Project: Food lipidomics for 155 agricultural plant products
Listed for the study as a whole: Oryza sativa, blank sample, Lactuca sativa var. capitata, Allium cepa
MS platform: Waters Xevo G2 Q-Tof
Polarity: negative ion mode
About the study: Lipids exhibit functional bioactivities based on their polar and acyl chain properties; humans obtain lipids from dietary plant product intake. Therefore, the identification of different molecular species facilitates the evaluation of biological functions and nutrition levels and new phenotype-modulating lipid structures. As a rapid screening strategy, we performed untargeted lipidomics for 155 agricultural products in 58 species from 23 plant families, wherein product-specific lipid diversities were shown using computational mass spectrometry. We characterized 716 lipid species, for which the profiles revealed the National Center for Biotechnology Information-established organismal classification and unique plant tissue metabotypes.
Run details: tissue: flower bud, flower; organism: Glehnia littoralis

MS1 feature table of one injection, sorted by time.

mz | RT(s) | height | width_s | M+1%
300.205 | 705 | 2.5e2 | 2 | -
700.490 | 705 | 2.1e2 | 2 | -
696.473 | 706 | 6.4e2 | 3 | -
195.805 | 706 | 4.8e2 | 2 | -
156.894 | 706 | 4.2e2 | 2 | -
221.838 | 706 | 4.1e2 | 4 | -
107.022 | 706 | 2.1e2 | 4 | -
106.042 | 706 | 3.0e2 | 2 | -
134.036 | 706 | 2.7e2 | 2 | -
673.473 | 707 | 4.8e2 | 2 | -
700.508 | 707 | 2.9e2 | 2 | -
109.038 | 708 | 8.1e2 | 4 | -
672.473 | 708 | 6.4e2 | 2 | -
146.961 | 708 | 3.1e2 | 3 | -
164.841 | 708 | 2.4e2 | 3 | -
101.936 | 708 | 2.3e2 | 1 | -
219.848 | 708 | 4.5e2 | 1 | -
320.721 | 708 | 4.0e2 | 2 | -
322.715 | 708 | 8.3e2 | 2 | -
695.465 | 708 | 7.8e2 | 9 | -
673.493 | 708 | 4.1e2 | 3 | -
106.038 | 709 | 2.0e2 | 2 | -
127.050 | 709 | 2.7e2 | 2 | -
147.065 | 709 | 2.1e2 | 2 | -
697.481 | 709 | 9.2e2 | 17 | -
734.467 | 709 | 2.2e2 | 3 | -
672.465 | 710 | 4.5e2 | 6 | -
121.040 | 710 | 3.1e2 | 7 | -
187.942 | 710 | 3.1e2 | 2 | -
219.845 | 710 | 5.6e2 | 2 | -
157.929 | 710 | 2.8e2 | 2 | -
142.881 | 710 | 5.4e2 | 4 | -
344.179 | 710 | 2.9e2 | 1 | -
324.706 | 710 | 2.5e2 | 4 | -
101.936 | 710 | 2.5e2 | 1 | -
699.500 | 711 | 8.3e2 | 9 | 55
199.807 | 711 | 5.1e2 | 1 | -
669.434 | 711 | 2.5e2 | 2 | -
245.947 | 711 | 2.2e2 | 2 | -
146.963 | 711 | 3.7e2 | 2 | -
221.842 | 711 | 3.2e2 | 2 | -
197.802 | 712 | 5.1e2 | 2 | -
698.477 | 712 | 3.6e2 | 3 | -
201.960 | 712 | 2.2e2 | 2 | -
320.713 | 713 | 4.5e2 | 4 | -
133.040 | 713 | 2.2e2 | 3 | -
758.463 | 713 | 2.7e2 | 5 | -
322.712 | 713 | 6.8e2 | 2 | -
199.804 | 713 | 3.2e2 | 2 | -
134.035 | 713 | 2.4e2 | 3 | -
137.012 | 713 | 2.4e2 | 4 | -
231.927 | 714 | 3.9e2 | 2 | -
106.042 | 714 | 3.0e2 | 2 | -
195.816 | 714 | 3.4e2 | 2 | -
162.895 | 714 | 2.4e2 | 2 | -
320.719 | 715 | 5.4e2 | 6 | -
124.050 | 715 | 2.0e2 | 2 | -
144.882 | 715 | 5.8e2 | 5 | -
142.881 | 715 | 4.0e2 | 2 | -
195.809 | 715 | 5.4e2 | 8 | -
139.003 | 715 | 2.5e2 | 2 | -
672.448 | 715 | 5.6e2 | 2 | -
699.492 | 716 | 6.6e2 | 3 | 38
219.852 | 716 | 3.8e2 | 2 | -
107.024 | 716 | 2.5e2 | 3 | -
120.052 | 717 | 2.2e2 | 2 | -
199.809 | 718 | 3.8e2 | 3 | -
322.710 | 718 | 3.8e2 | 3 | -
319.225 | 718 | 3.2e2 | 3 | -
146.880 | 718 | 3.0e2 | 2 | -
221.840 | 718 | 2.9e2 | 3 | -
698.481 | 718 | 4.2e2 | 5 | -
320.720 | 719 | 5.9e2 | 4 | -
144.879 | 719 | 5.3e2 | 5 | -
696.462 | 719 | 5.6e2 | 2 | -
185.908 | 719 | 2.5e2 | 3 | -
261.893 | 720 | 2.1e2 | 2 | -
146.966 | 720 | 6.0e2 | 2 | -
219.845 | 720 | 5.7e2 | 2 | -
187.938 | 720 | 2.8e2 | 2 | -
231.932 | 720 | 2.3e2 | 4 | -
698.496 | 720 | 3.6e2 | 4 | -
134.034 | 720 | 2.2e2 | 3 | -
700.496 | 721 | 3.2e2 | 5 | -
159.971 | 721 | 3.0e2 | 3 | -
299.198 | 721 | 6.6e2 | 3 | -
195.812 | 721 | 4.8e2 | 6 | -
672.466 | 721 | 4.6e2 | 2 | -
121.036 | 721 | 2.4e2 | 3 | -
219.843 | 721 | 6.3e2 | 1 | -
697.482 | 721 | 8.9e2 | 10 | -
221.843 | 721 | 4.0e2 | 3 | -
322.715 | 722 | 5.9e2 | 4 | -
142.882 | 722 | 4.9e2 | 4 | -
221.840 | 722 | 2.5e2 | 5 | -
111.020 | 722 | 6.5e2 | 2 | -
673.477 | 722 | 4.0e2 | 2 | -
729.414 | 722 | 2.1e2 | 2 | -
136.048 | 722 | 2.0e2 | 3 | -
197.808 | 723 | 7.4e2 | 8 | -
124.051 | 723 | 3.1e2 | 3 | -
669.434 | 723 | 2.5e2 | 3 | -
182.832 | 723 | 3.4e2 | 2 | -
187.944 | 723 | 3.0e2 | 2 | -
698.485 | 723 | 2.6e2 | 3 | -
756.456 | 723 | 2.5e2 | 3 | -
320.715 | 723 | 6.3e2 | 1 | -
101.932 | 724 | 2.3e2 | 2 | -
286.759 | 724 | 2.0e2 | 3 | -
146.964 | 724 | 6.4e2 | 5 | -
144.882 | 724 | 6.2e2 | 3 | -
757.437 | 724 | 2.6e2 | 1 | -
121.041 | 724 | 2.2e2 | 2 | -
344.182 | 725 | 2.5e2 | 2 | -
734.463 | 725 | 3.4e2 | 3 | -
187.941 | 725 | 2.6e2 | 2 | -
696.472 | 726 | 6.7e2 | 2 | -
231.928 | 726 | 4.1e2 | 1 | -
324.711 | 726 | 3.5e2 | 2 | -
112.997 | 726 | 2.4e2 | 3 | -
139.006 | 726 | 2.3e2 | 2 | -
195.812 | 726 | 3.7e2 | 3 | -
673.488 | 726 | 3.2e2 | 3 | -
109.044 | 727 | 4.5e2 | 2 | -
159.976 | 727 | 2.8e2 | 3 | -
257.820 | 727 | 2.7e2 | 3 | -
221.840 | 727 | 4.1e2 | 2 | -
698.491 | 727 | 6.2e2 | 4 | -
674.482 | 727 | 2.2e2 | 1 | -
144.881 | 727 | 5.9e2 | 2 | -
123.056 | 727 | 2.1e2 | 3 | -
130.036 | 728 | 2.6e2 | 1 | -
299.199 | 728 | 9.4e2 | 3 | -
699.500 | 728 | 5.9e2 | 5 | -
197.805 | 729 | 8.1e2 | 2 | -
231.931 | 729 | 2.1e2 | 1 | -
320.714 | 729 | 5.2e2 | 2 | -
485.280 | 729 | 5.1e2 | 1 | -
142.880 | 729 | 5.1e2 | 4 | -
219.843 | 729 | 4.9e2 | 1 | -
221.846 | 729 | 3.6e2 | 2 | -
322.712 | 730 | 6.7e2 | 6 | -
755.437 | 730 | 2.4e2 | 3 | -
324.709 | 730 | 2.9e2 | 4 | -
106.042 | 730 | 2.6e2 | 2 | -
157.928 | 730 | 2.2e2 | 1 | -
180.836 | 731 | 7.9e2 | 3 | -
756.448 | 731 | 2.2e2 | 5 | -
182.837 | 731 | 2.1e2 | 2 | -
261.891 | 731 | 4.0e2 | 2 | -
324.716 | 731 | 2.4e2 | 2 | -
119.944 | 731 | 4.3e2 | 2 | -
159.979 | 731 | 2.9e2 | 1 | -
672.465 | 731 | 6.6e2 | 2 | -
136.049 | 732 | 3.4e2 | 3 | -
101.933 | 732 | 2.4e2 | 1 | -
699.498 | 732 | 8.2e2 | 2 | -
123.057 | 732 | 3.2e2 | 2 | -
257.823 | 732 | 2.4e2 | 3 | -
195.811 | 732 | 4.7e2 | 2 | -
673.479 | 733 | 6.8e2 | 7 | -
144.876 | 733 | 6.2e2 | 3 | -
698.481 | 733 | 5.8e2 | 2 | -
146.965 | 733 | 6.0e2 | 3 | -
201.953 | 733 | 2.4e2 | 2 | -
695.468 | 733 | 8.1e2 | 7 | 54
182.834 | 733 | 4.0e2 | 2 | -
156.896 | 733 | 2.7e2 | 2 | -
756.433 | 733 | 2.4e2 | 3 | -
763.495 | 733 | 2.8e2 | 2 | -
697.477 | 734 | 9.0e2 | 2 | -
432.624 | 734 | 5.8e2 | 1 | -
700.498 | 734 | 2.6e2 | 3 | -
134.894 | 734 | 2.3e2 | 2 | -
124.049 | 734 | 4.6e2 | 2 | -
106.038 | 734 | 2.7e2 | 2 | -
219.840 | 735 | 5.8e2 | 2 | -
199.801 | 735 | 4.3e2 | 2 | -
324.713 | 735 | 3.3e2 | 3 | -
430.624 | 735 | 2.3e2 | 2 | -
322.718 | 735 | 5.5e2 | 4 | -
144.880 | 735 | 5.0e2 | 3 | -
300.204 | 735 | 3.0e2 | 3 | -
286.751 | 735 | 2.2e2 | 2 | -
320.713 | 736 | 8.0e2 | 1 | -
673.480 | 736 | 7.2e2 | 1 | 53
177.908 | 736 | 4.0e2 | 2 | -
134.035 | 736 | 2.2e2 | 4 | -
124.049 | 736 | 2.8e2 | 2 | -
159.974 | 736 | 3.2e2 | 2 | -
137.036 | 736 | 2.0e2 | 2 | -
697.486 | 737 | 7.5e2 | 2 | -
699.494 | 737 | 5.4e2 | 6 | 62
759.484 | 737 | 2.1e2 | 2 | -
265.144 | 737 | 4.0e2 | 2 | -
109.040 | 737 | 9.0e2 | 6 | -
201.958 | 737 | 2.3e2 | 3 | -
199.807 | 737 | 3.0e2 | 3 | -
734.450 | 738 | 2.8e2 | 2 | -
324.709 | 738 | 2.8e2 | 3 | -
